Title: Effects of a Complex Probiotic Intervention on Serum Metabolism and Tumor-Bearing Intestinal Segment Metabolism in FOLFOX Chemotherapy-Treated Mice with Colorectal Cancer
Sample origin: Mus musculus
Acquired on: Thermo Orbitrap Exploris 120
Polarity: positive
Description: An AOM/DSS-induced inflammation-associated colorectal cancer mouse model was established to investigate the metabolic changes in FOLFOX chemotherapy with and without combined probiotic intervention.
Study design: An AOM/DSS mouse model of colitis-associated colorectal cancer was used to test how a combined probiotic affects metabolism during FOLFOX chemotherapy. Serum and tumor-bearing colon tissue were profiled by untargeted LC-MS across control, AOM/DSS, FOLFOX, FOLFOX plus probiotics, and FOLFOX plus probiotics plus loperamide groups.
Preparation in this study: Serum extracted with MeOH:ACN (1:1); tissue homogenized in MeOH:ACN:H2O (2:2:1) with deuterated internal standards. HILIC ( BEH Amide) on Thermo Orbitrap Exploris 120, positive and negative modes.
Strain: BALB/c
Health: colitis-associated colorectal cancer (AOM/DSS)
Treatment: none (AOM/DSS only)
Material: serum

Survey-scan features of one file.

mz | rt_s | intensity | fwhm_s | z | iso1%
756.838 | 205 | 2.1e5 | 3 | - | -
491.904 | 205 | 1.6e5 | 4 | - | -
837.731 | 205 | 1.6e5 | 3 | - | -
736.832 | 205 | 1.6e5 | 4 | - | -
902.817 | 205 | 1.6e5 | 3 | - | -
462.878 | 206 | 1.8e6 | 5 | - | -
424.864 | 206 | 1.4e6 | 5 | - | -
530.829 | 206 | 1.1e6 | 5 | - | -
318.900 | 206 | 9.4e5 | 5 | - | -
614.811 | 206 | 9.0e5 | 5 | 1 | 14
120.102 | 206 | 9.0e5 | 12 | - | -
402.882 | 206 | 8.8e5 | 5 | - | -
698.795 | 206 | 8.2e5 | 5 | 1 | 16
568.842 | 206 | 7.6e5 | 5 | - | -
486.864 | 206 | 7.3e5 | 5 | - | -
782.775 | 206 | 6.9e5 | 5 | - | -
262.981 | 206 | 5.1e5 | 11 | - | -
126.103 | 206 | 4.9e5 | 10 | - | -
590.850 | 206 | 4.5e5 | 5 | - | -
76.076 | 206 | 4.4e5 | 14 | - | -
144.927 | 206 | 3.9e5 | 11 | - | -
464.882 | 206 | 3.4e5 | 4 | - | -
802.780 | 206 | 3.3e5 | 5 | - | -
696.816 | 206 | 3.0e5 | 5 | - | -
208.938 | 206 | 2.5e5 | 3 | - | -
674.836 | 206 | 2.4e5 | 4 | - | -
252.928 | 206 | 2.4e5 | 5 | - | -
296.918 | 206 | 2.1e5 | 4 | - | -
970.750 | 206 | 1.7e5 | 3 | - | -
335.927 | 206 | 1.7e5 | 5 | - | -
441.891 | 206 | 1.5e5 | 6 | - | -
897.758 | 206 | 1.4e5 | 3 | - | -
674.803 | 206 | 1.3e5 | 3 | - | -
486.839 | 207 | 1.3e6 | 4 | - | -
552.810 | 207 | 1.3e6 | 5 | - | -
176.128 | 207 | 1.0e6 | 3 | - | -
676.811 | 207 | 9.9e5 | 5 | 1 | 11
592.829 | 207 | 9.5e5 | 5 | 1 | 14
570.847 | 207 | 9.4e5 | 5 | 1 | 10
654.829 | 207 | 8.9e5 | 5 | 1 | 14
163.110 | 207 | 8.4e5 | 4 | - | -
508.847 | 207 | 8.4e5 | 5 | 1 | 12
822.792 | 207 | 6.4e5 | 4 | 1 | 18
102.091 | 207 | 5.9e5 | 5 | - | -
636.793 | 207 | 5.9e5 | 5 | 1 | 21
658.775 | 207 | 5.4e5 | 4 | - | -
632.847 | 207 | 4.9e5 | 5 | - | -
738.811 | 207 | 4.7e5 | 5 | 1 | 17
720.775 | 207 | 4.6e5 | 4 | - | -
760.793 | 207 | 4.6e5 | 5 | - | -
928.754 | 207 | 4.1e5 | 5 | 1 | 22
592.803 | 207 | 3.7e5 | 3 | - | -
125.021 | 207 | 3.6e5 | 3 | - | -
266.097 | 207 | 3.6e5 | 2 | - | -
844.776 | 207 | 3.5e5 | 4 | - | -
1074.742 | 207 | 3.3e5 | 4 | - | -
800.808 | 207 | 3.3e5 | 5 | 1 | 30
548.865 | 207 | 3.1e5 | 4 | - | -
358.893 | 207 | 3.0e5 | 4 | - | -
1012.740 | 207 | 2.9e5 | 3 | - | -
950.740 | 207 | 2.8e5 | 4 | - | -
780.802 | 207 | 2.8e5 | 4 | - | -
1096.720 | 207 | 2.8e5 | 3 | 1 | 31
1158.723 | 207 | 2.4e5 | 4 | - | -
948.767 | 207 | 2.3e5 | 3 | - | -
853.793 | 207 | 2.2e5 | 3 | - | -
917.766 | 207 | 2.2e5 | 3 | - | -
864.786 | 207 | 2.2e5 | 4 | - | -
791.794 | 207 | 2.2e5 | 3 | - | -
811.803 | 207 | 2.2e5 | 3 | - | -
833.785 | 207 | 2.1e5 | 3 | - | -
959.757 | 207 | 2.1e5 | 3 | - | -
1034.723 | 207 | 2.1e5 | 3 | - | -
764.739 | 207 | 2.0e5 | 4 | - | -
875.777 | 207 | 1.9e5 | 3 | 2 | 62
1085.731 | 207 | 1.9e5 | 3 | - | -
85.028 | 207 | 1.9e5 | 3 | - | -
1032.750 | 207 | 1.8e5 | 3 | - | -
937.776 | 207 | 1.7e5 | 3 | - | -
866.756 | 207 | 1.7e5 | 3 | - | -
526.884 | 207 | 1.6e5 | 4 | - | -
769.812 | 207 | 1.6e5 | 3 | - | -
531.825 | 207 | 1.6e5 | 4 | - | -
1001.749 | 207 | 1.5e5 | 3 | - | -
981.739 | 207 | 1.3e5 | 3 | - | -
217.105 | 207 | 1.2e5 | 8 | - | -
727.820 | 207 | 1.1e5 | 3 | - | -
1180.704 | 207 | 1.1e5 | 3 | - | -
1118.703 | 207 | 9.6e4 | 3 | - | -
1127.721 | 207 | 9.3e4 | 3 | - | -
792.293 | 207 | 8.8e4 | 3 | - | -
103.039 | 208 | 6.6e5 | 4 | - | -
906.774 | 208 | 6.2e5 | 5 | - | -
990.759 | 208 | 4.7e5 | 3 | 1 | 24
319.895 | 208 | 4.4e5 | 9 | - | -
1052.759 | 208 | 3.6e5 | 3 | 1 | 28
968.777 | 208 | 3.4e5 | 3 | 1 | 32
1136.743 | 208 | 2.9e5 | 3 | - | -
425.859 | 208 | 2.8e5 | 6 | - | -
290.884 | 208 | 2.1e5 | 8 | - | -
465.852 | 208 | 1.8e5 | 5 | - | -
1043.740 | 208 | 1.5e5 | 3 | 2 | 77
302.974 | 208 | 1.5e5 | 6 | - | -
250.892 | 208 | 1.4e5 | 12 | - | -
979.767 | 208 | 1.3e5 | 3 | - | -
1021.759 | 208 | 1.3e5 | 3 | - | -
1116.731 | 208 | 1.3e5 | 3 | - | -
160.133 | 208 | 1.1e5 | 3 | - | -
717.826 | 208 | 1.1e5 | 3 | - | -
885.790 | 208 | 1.0e5 | 3 | - | -
1075.240 | 208 | 8.7e4 | 3 | - | -
1013.238 | 208 | 8.7e4 | 3 | - | -
907.275 | 208 | 7.9e4 | 3 | - | -
571.816 | 208 | 7.1e4 | 4 | - | -
359.888 | 208 | 3.1e5 | 11 | - | -
356.856 | 208 | 1.4e5 | 10 | - | -
918.266 | 208 | 1.2e5 | 3 | - | -
507.863 | 208 | 1.0e5 | 5 | - | -
305.157 | 208 | 7.1e4 | 5 | - | -
203.139 | 209 | 4.7e5 | 3 | - | -
342.191 | 209 | 1.6e5 | 4 | - | -
570.458 | 209 | 9.4e4 | 15 | - | -
614.484 | 209 | 7.3e4 | 15 | - | -
611.185 | 209 | 7.1e4 | 4 | - | -
391.284 | 209 | 5.6e4 | 16 | - | -
208.156 | 209 | 5.4e4 | 15 | - | -
118.061 | 210 | 5.5e5 | 6 | - | -
347.150 | 210 | 1.0e5 | 17 | - | -
290.269 | 210 | 7.5e4 | 15 | - | -
204.134 | 210 | 5.9e4 | 12 | - | -
99.055 | 210 | 1.2e6 | 8 | 1 | 4
330.191 | 210 | 5.5e5 | 2 | - | -
204.123 | 210 | 3.8e5 | 15 | 1 | 9
85.132 | 210 | 2.9e5 | 11 | - | -
125.082 | 210 | 1.7e5 | 17 | - | -
198.124 | 210 | 1.1e5 | 18 | - | -
158.165 | 210 | 8.6e4 | 15 | - | -
92.037 | 210 | 7.1e4 | 16 | - | -
133.074 | 210 | 6.5e4 | 5 | - | -
173.078 | 210 | 6.3e4 | 8 | - | -
288.075 | 211 | 1.2e6 | 3 | - | -
310.057 | 211 | 7.8e5 | 2 | - | -
130.098 | 211 | 7.7e5 | 15 | 1 | 6
332.039 | 211 | 4.7e5 | 2 | - | -
344.207 | 211 | 3.2e5 | 4 | - | -
255.098 | 211 | 1.8e5 | 12 | - | -
190.097 | 211 | 1.5e5 | 17 | - | -
75.055 | 211 | 1.3e5 | 9 | - | -
123.055 | 211 | 1.2e5 | 9 | - | -
187.108 | 211 | 1.1e5 | 4 | - | -
188.128 | 211 | 8.8e4 | 9 | - | -
202.180 | 211 | 6.9e4 | 15 | - | -
365.105 | 212 | 6.4e5 | 2 | - | -
70.065 | 212 | 2.5e5 | 15 | - | -
197.090 | 212 | 1.5e5 | 7 | - | -
99.092 | 212 | 1.4e5 | 17 | - | -
261.144 | 212 | 1.3e5 | 7 | - | -
71.060 | 212 | 1.2e5 | 7 | - | -
142.086 | 212 | 6.4e4 | 14 | - | -
199.119 | 212 | 6.1e4 | 5 | - | -
129.066 | 213 | 2.3e6 | 5 | 1 | 5
83.060 | 213 | 1.0e6 | 15 | - | -
332.207 | 213 | 3.4e5 | 2 | - | -
175.108 | 213 | 3.4e5 | 9 | - | -
111.055 | 213 | 3.4e5 | 15 | - | -
143.082 | 213 | 2.3e5 | 9 | - | -
259.092 | 213 | 2.0e5 | 7 | - | -
250.178 | 213 | 1.8e5 | 15 | - | -
203.053 | 213 | 1.1e5 | 9 | - | -
197.140 | 213 | 1.1e5 | 15 | - | -
143.118 | 213 | 7.4e5 | 6 | 1 | 8
367.143 | 213 | 3.9e5 | 4 | - | -
278.076 | 213 | 3.6e5 | 10 | - | -
143.093 | 213 | 2.6e5 | 13 | - | -
156.102 | 213 | 2.6e5 | 3 | - | -
173.071 | 213 | 1.8e5 | 40 | - | -
362.217 | 213 | 1.7e5 | 4 | - | -
158.013 | 213 | 1.5e5 | 100 | - | -
127.098 | 213 | 1.4e5 | 13 | - | -
173.103 | 213 | 1.3e5 | 13 | - | -
246.134 | 213 | 1.1e5 | 15 | - | -
124.087 | 213 | 6.3e4 | 8 | - | -
256.094 | 214 | 1.2e6 | 8 | 1 | 10
190.144 | 214 | 3.6e5 | 5 | - | -
406.132 | 214 | 2.2e5 | 3 | - | -
231.145 | 214 | 1.5e5 | 3 | - | -
160.097 | 214 | 1.3e5 | 15 | - | -
197.103 | 214 | 1.2e5 | 3 | - | -
429.210 | 214 | 1.1e5 | 15 | 1 | 28
84.081 | 214 | 1.1e5 | 15 | - | -
180.102 | 214 | 7.6e4 | 5 | - | -
153.088 | 214 | 6.3e4 | 13 | - | -
281.150 | 215 | 4.2e5 | 3 | - | -
132.066 | 215 | 3.6e5 | 15 | - | -
114.055 | 215 | 2.5e5 | 13 | - | -
181.029 | 215 | 2.0e5 | 80 | - | -
103.050 | 215 | 1.0e5 | 12 | - | -
155.045 | 215 | 8.2e4 | 14 | - | -
125.107 | 215 | 8.0e4 | 15 | - | -
117.066 | 216 | 7.8e5 | 6 | 1 | 8
